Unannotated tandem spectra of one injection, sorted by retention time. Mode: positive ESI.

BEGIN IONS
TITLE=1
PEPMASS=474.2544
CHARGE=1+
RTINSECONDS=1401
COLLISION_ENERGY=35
229.054 36
230.156 23
246.091 56
247.208 48
325.215 29
342.032 28
343.210 60
456.262 12
457.238 100
458.247 10
END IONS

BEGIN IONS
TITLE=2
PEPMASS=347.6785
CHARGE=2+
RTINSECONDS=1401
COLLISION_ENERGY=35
129.082 2
265.678 3
339.357 100
340.363 4
451.289 6
566.346 20
567.417 6
END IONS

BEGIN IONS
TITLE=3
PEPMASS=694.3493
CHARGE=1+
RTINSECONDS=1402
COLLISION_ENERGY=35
304.200 4
322.283 7
416.268 3
433.372 3
451.368 100
529.518 10
547.388 5
566.426 6
676.372 4
677.463 2
END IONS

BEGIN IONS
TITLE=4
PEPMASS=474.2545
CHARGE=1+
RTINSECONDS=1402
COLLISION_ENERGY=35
228.276 9
229.036 28
246.185 100
324.040 28
342.070 76
438.221 11
439.185 12
456.199 77
457.223 13
464.749 9
END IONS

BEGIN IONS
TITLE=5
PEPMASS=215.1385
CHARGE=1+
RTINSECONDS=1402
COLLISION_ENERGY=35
116.007 100
END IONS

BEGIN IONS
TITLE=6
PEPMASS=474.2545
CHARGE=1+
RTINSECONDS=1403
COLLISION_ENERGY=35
229.097 24
246.104 100
247.076 25
324.130 26
325.121 13
342.078 69
343.202 31
439.168 14
456.201 86
457.169 53
END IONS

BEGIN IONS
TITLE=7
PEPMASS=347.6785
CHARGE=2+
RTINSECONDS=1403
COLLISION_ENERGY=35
265.543 3
274.340 3
339.366 100
340.296 6
451.362 7
452.484 2
566.370 21
567.349 6
END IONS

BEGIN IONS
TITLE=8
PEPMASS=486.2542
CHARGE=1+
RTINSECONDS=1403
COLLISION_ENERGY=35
210.996 9
226.078 8
241.155 15
258.156 98
259.105 60
276.009 34
339.261 21
373.307 100
468.210 13
469.362 9
END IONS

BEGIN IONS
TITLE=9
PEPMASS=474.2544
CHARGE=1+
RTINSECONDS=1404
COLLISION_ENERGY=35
229.022 38
230.134 18
246.130 97
247.195 48
324.147 20
325.044 29
342.060 57
343.195 74
456.212 51
457.181 100
END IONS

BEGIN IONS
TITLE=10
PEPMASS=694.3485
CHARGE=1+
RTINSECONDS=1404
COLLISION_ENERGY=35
304.251 5
322.311 8
433.254 3
451.299 100
529.417 7
547.315 3
566.424 3
676.428 6
677.505 4
END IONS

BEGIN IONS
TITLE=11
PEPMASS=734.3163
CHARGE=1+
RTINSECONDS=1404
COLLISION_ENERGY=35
358.245 8
457.157 15
475.158 13
534.366 5
552.280 15
560.476 10
570.305 75
587.797 7
588.398 100
716.564 14
END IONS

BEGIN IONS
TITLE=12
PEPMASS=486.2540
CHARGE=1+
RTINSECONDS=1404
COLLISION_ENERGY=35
211.062 9
226.115 8
241.102 15
258.145 96
259.162 51
276.188 31
339.306 10
373.219 100
399.049 6
468.334 12
END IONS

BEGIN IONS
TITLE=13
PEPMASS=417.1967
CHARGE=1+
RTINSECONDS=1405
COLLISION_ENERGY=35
203.059 100
204.071 67
286.160 8
287.193 6
304.289 22
381.071 7
399.286 9
400.230 47
401.325 6
408.446 7
END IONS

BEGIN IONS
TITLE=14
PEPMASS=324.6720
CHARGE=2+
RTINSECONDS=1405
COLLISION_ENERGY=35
147.967 34
268.196 85
306.276 18
307.183 84
315.869 69
389.252 17
407.153 40
416.174 29
501.304 100
535.352 94
END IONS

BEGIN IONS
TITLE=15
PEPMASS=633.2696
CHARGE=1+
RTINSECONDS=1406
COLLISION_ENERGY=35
260.182 13
356.047 17
374.126 20
423.166 14
441.010 14
451.226 16
469.158 75
487.312 100
597.288 19
615.197 63
END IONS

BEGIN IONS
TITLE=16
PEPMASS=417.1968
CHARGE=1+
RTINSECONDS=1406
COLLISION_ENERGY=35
203.081 100
204.154 90
286.092 5
287.212 4
304.260 18
381.279 4
399.322 12
400.254 21
401.266 4
409.316 3
END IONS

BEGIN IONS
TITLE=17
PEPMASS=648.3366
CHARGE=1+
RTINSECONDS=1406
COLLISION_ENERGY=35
242.096 18
370.340 100
389.286 78
407.188 62
416.346 32
449.386 20
484.406 24
501.374 90
630.445 34
631.403 32
END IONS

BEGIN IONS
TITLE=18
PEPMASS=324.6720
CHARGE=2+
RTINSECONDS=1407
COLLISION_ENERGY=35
148.023 39
268.171 55
300.867 20
307.238 53
316.040 69
389.254 14
407.189 31
416.206 21
501.344 83
535.321 100
END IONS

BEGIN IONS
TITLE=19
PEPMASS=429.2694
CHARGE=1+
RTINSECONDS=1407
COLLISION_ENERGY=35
215.148 100
244.112 30
245.168 15
347.736 8
384.951 13
392.277 21
410.874 30
411.696 8
417.310 27
419.780 31
END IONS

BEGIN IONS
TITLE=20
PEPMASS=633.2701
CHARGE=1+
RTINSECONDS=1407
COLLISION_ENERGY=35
243.171 14
374.087 12
423.164 12
440.990 14
451.158 21
459.122 14
469.098 65
487.083 100
597.421 16
615.252 58
END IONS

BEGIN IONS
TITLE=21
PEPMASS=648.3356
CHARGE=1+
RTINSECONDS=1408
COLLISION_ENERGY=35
242.011 18
370.320 80
389.221 88
407.212 47
416.281 35
484.331 17
501.331 100
535.285 23
630.385 33
631.342 27
END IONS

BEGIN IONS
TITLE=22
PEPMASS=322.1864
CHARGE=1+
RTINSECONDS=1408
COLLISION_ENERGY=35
157.033 9
158.088 8
175.114 14
176.130 8
191.078 8
263.153 13
264.128 12
288.209 8
305.255 55
306.277 100
END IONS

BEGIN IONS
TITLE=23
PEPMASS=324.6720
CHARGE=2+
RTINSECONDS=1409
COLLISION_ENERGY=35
148.025 30
268.134 39
307.214 35
315.994 64
389.213 19
407.194 33
416.314 23
484.257 16
501.346 94
535.300 100
END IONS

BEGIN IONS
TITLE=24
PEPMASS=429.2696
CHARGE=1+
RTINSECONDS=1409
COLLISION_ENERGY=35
215.095 100
244.195 8
245.071 9
373.341 14
385.425 9
386.886 10
392.131 18
410.968 10
417.500 23
419.768 13
END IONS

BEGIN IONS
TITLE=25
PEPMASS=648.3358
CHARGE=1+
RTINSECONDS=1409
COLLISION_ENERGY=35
370.348 73
389.164 96
390.167 19
407.247 25
416.265 44
484.102 20
501.318 100
612.298 18
630.355 45
631.517 16
END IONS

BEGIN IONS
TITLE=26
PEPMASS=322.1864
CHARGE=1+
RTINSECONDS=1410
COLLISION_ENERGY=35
157.007 8
158.125 8
175.124 16
176.167 9
190.023 8
263.139 11
264.169 13
288.228 13
305.215 52
306.191 100
END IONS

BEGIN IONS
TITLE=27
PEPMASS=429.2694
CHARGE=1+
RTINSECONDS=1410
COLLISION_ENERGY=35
215.101 100
244.048 30
245.105 23
338.087 11
384.691 12
386.716 13
392.150 30
411.139 42
417.289 22
420.027 36
END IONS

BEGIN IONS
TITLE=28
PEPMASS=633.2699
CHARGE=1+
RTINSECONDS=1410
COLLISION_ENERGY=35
260.182 14
356.133 27
374.121 17
423.129 20
451.163 18
459.194 14
469.104 100
486.476 20
487.193 95
615.277 80
END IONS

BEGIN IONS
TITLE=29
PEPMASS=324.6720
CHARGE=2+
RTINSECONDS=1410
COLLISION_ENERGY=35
147.935 48
300.890 23
315.990 73
407.195 40
416.213 25
484.368 23
501.385 99
502.320 28
535.317 100
536.315 26
END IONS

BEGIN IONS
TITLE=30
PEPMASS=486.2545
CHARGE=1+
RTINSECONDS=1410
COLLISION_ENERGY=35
241.108 15
258.091 68
259.068 43
276.191 31
321.316 7
339.099 15
365.368 7
373.266 100
468.291 14
469.263 8
END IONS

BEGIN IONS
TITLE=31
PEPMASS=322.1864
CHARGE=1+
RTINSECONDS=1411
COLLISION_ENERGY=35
157.006 12
158.113 9
175.085 22
190.074 14
263.170 19
264.245 10
288.241 10
304.233 19
305.234 100
306.208 78
END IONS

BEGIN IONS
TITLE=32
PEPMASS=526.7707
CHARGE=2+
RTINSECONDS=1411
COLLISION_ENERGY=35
203.114 19
251.155 6
425.839 6
474.540 21
518.126 18
668.359 8
751.537 11
802.434 19
850.470 100
851.589 44
END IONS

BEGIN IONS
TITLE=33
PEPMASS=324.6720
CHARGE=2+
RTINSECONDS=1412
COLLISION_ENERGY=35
148.011 34
300.817 18
316.001 71
390.101 17
407.186 35
484.309 19
501.298 96
502.335 19
535.319 100
536.337 23
END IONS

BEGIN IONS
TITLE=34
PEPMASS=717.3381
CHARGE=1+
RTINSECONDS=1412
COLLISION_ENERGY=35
376.273 18
456.209 11
472.343 16
489.356 50
567.389 100
568.336 36
585.323 71
682.418 22
699.462 33
700.351 42
END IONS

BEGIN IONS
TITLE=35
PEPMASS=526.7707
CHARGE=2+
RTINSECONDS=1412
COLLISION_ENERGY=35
203.179 18
424.873 12
474.483 13
517.838 12
751.530 11
785.561 7
802.433 15
850.491 100
851.531 45
852.577 12
END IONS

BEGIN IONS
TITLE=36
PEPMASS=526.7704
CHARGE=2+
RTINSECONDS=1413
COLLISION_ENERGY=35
203.142 18
251.104 7
474.460 24
517.991 21
751.560 6
785.415 6
802.350 18
832.521 6
850.539 100
851.618 37
END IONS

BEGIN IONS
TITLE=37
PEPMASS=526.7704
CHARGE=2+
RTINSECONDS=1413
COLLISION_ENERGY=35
203.123 20
251.125 8
474.532 17
518.042 23
785.416 7
802.435 17
803.531 8
850.547 100
851.541 38
852.512 8
END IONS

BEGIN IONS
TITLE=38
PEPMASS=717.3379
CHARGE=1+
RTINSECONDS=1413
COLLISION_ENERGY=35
244.045 12
376.237 15
438.135 10
489.307 38
567.415 100
568.295 25
585.304 90
682.325 18
699.327 21
700.354 35
END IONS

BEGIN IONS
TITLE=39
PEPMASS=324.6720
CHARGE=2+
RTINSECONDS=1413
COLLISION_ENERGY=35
148.028 49
300.823 17
315.948 69
407.191 41
416.195 26
484.303 20
501.336 94
502.370 26
535.323 100
536.381 34
END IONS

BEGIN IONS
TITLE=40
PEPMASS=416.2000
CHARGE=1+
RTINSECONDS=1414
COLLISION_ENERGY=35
183.019 46
200.103 79
247.102 100
328.245 37
341.676 44
369.272 43
390.144 16
393.348 21
398.868 96
408.452 19
END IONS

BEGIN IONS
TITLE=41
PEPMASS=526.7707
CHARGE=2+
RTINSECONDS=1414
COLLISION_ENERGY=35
203.055 17
251.138 7
474.515 18
517.913 13
785.502 6
802.465 17
833.582 6
850.529 100
851.554 32
915.519 6
END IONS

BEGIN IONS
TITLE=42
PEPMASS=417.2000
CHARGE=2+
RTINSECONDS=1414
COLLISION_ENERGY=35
200.069 11
203.146 100
247.039 11
399.190 26
407.682 18
408.461 25
585.404 21
586.411 16
632.404 21
633.378 27
END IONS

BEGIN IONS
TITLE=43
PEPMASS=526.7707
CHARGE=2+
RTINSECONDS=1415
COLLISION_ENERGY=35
203.133 21
251.156 10
474.501 17
518.088 17
751.492 6
785.417 8
802.478 16
850.540 100
851.509 51
852.607 8
END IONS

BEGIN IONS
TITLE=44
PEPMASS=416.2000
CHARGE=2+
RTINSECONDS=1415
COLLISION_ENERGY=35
200.026 25
247.151 29
341.737 14
398.888 22
407.602 69
544.956 54
545.591 32
585.423 61
614.368 18
632.396 100
END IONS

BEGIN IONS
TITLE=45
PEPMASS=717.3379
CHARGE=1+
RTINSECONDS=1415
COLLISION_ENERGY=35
376.157 16
456.180 13
472.362 34
489.375 31
567.354 100
568.351 28
585.254 78
682.405 16
699.397 34
700.482 21
END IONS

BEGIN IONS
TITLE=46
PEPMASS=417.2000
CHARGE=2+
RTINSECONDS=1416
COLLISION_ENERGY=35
203.125 100
399.276 32
408.161 54
506.854 21
546.024 23
585.390 17
586.418 30
632.414 18
633.393 37
634.471 17
END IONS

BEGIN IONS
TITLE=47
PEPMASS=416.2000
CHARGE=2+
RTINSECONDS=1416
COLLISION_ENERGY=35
183.072 10
199.947 19
247.088 25
341.727 11
398.775 16
407.649 51
504.407 11
545.088 92
585.394 57
632.307 100
END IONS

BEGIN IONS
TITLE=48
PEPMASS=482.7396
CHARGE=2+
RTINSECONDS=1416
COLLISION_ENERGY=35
392.766 12
401.413 99
402.661 10
416.808 16
466.117 10
474.385 100
704.394 35
733.570 10
832.590 33
833.483 14
END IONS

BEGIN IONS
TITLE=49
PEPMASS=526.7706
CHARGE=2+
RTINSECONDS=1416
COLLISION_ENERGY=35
203.041 22
251.080 8
474.534 21
518.096 20
785.442 8
802.502 15
803.488 9
850.530 100
851.515 49
852.515 11
END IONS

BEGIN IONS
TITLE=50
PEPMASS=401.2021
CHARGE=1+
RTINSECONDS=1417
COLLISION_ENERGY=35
155.087 2
169.115 3
170.043 2
187.157 2
197.022 17
205.138 9
254.047 4
302.220 100
383.246 16
END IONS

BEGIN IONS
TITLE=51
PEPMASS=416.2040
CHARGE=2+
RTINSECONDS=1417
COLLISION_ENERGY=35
203.127 68
247.168 32
399.055 35
407.682 48
408.457 40
545.893 43
585.398 60
586.458 26
632.317 100
633.376 46
END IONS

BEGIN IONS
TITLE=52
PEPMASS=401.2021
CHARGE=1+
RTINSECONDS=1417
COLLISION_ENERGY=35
169.054 5
187.037 3
197.092 18
204.966 8
254.139 5
272.173 2
302.197 100
382.269 9
383.230 14
END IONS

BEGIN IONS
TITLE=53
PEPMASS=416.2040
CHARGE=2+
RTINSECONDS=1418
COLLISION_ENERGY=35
200.072 23
247.184 27
341.785 21
407.829 64
545.356 38
546.030 35
585.377 69
586.429 23
632.320 100
633.478 31
END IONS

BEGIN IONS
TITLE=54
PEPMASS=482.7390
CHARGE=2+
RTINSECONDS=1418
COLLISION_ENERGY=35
401.395 100
403.026 18
416.971 21
465.561 11
473.686 11
474.508 74
704.469 29
801.520 12
832.479 43
833.661 15
END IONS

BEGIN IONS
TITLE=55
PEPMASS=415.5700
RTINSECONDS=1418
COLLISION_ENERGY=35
156.944 35
244.212 43
315.288 39
356.069 39
363.770 53
365.076 45
396.876 39
404.182 100
407.101 48
407.895 51
END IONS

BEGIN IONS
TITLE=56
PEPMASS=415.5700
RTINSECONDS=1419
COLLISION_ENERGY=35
129.101 30
157.090 22
244.153 31
315.180 30
363.762 90
364.814 19
396.734 39
403.967 100
407.889 25
409.714 28
END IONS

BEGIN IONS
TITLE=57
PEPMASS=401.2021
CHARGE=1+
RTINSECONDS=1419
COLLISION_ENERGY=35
169.042 8
169.980 4
197.022 19
205.018 7
254.220 5
302.223 100
322.953 3
343.670 4
383.360 6
384.039 2
END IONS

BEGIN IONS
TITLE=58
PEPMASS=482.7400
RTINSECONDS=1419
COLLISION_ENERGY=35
261.117 6
401.430 100
402.726 10
408.198 10
416.755 17
417.405 10
465.149 7
465.822 6
474.207 70
474.846 9
END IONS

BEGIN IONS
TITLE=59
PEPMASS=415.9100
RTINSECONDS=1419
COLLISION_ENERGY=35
129.065 39
156.986 43
183.052 30
200.074 57
247.151 77
363.890 86
398.950 85
407.135 66
407.833 100
409.815 31
END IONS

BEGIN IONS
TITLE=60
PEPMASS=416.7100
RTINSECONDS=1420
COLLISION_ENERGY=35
200.003 43
247.139 57
304.240 24
341.722 29
364.355 20
398.717 30
399.381 20
407.680 100
408.479 25
410.164 27
END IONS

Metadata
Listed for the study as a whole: food metagenome, blank sample
Instrument: LTQ-FT (Thermo Fisher Scientific)
Sample: organism: food metagenome; food: Cheeses (processed)
Data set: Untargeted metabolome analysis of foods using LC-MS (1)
